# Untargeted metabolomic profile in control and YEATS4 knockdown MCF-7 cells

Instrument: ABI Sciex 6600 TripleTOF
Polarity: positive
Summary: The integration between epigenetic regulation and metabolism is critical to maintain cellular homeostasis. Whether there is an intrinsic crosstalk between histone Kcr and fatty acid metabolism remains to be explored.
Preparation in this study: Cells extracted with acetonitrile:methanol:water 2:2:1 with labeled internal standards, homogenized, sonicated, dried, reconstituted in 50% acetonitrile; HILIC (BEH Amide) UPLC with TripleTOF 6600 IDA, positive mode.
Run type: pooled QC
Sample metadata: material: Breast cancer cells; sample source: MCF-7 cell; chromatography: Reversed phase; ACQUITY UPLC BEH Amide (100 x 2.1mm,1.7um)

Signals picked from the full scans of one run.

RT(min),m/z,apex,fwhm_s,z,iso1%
5.60,930.973,3.0e3,4,-,-
5.60,848.967,3.0e3,4,-,-
5.60,782.484,2.8e3,4,-,-
5.60,870.010,2.5e3,3,-,-
5.61,602.947,1.2e4,7,-,-
5.61,810.955,1.2e4,7,-,-
5.61,728.948,1.1e4,7,-,-
5.61,574.936,1.1e4,6,2,35
5.61,492.927,1.0e4,7,-,-
5.61,791.931,8.3e3,6,1,36
5.61,684.955,7.9e3,7,-,-
5.61,709.926,7.4e3,6,-,-
5.61,892.963,6.9e3,7,-,-
5.61,545.911,6.4e3,7,-,-
5.61,766.962,6.1e3,6,-,-
5.61,627.919,6.0e3,6,-,-
5.61,284.983,5.5e3,7,-,-
5.61,439.942,5.2e3,7,-,-
5.61,926.929,5.0e3,5,-,-
5.61,844.919,4.8e3,6,-,-
5.61,967.927,4.7e3,5,-,-
5.61,938.905,4.6e3,6,-,-
5.61,616.438,4.6e3,6,-,-
5.61,885.924,4.5e3,6,-,-
5.61,1020.910,4.5e3,6,-,-
5.61,657.442,4.3e3,5,-,-
5.61,803.916,4.2e3,6,-,-
5.61,534.431,3.9e3,5,-,-
5.61,751.427,3.8e3,6,2,112
5.61,166.089,3.8e3,3,-,-
5.61,598.894,3.6e3,3,-,-
5.61,833.431,3.4e3,5,-,-
5.61,721.907,3.4e3,6,-,-
5.61,1058.956,3.2e3,6,-,-
5.61,493.427,3.0e3,7,-,-
5.61,975.969,2.9e3,6,-,-
5.61,787.990,2.9e3,7,-,-
5.61,870.977,2.8e3,6,-,-
5.61,202.975,2.7e3,7,-,-
5.62,458.964,1.4e4,7,-,-
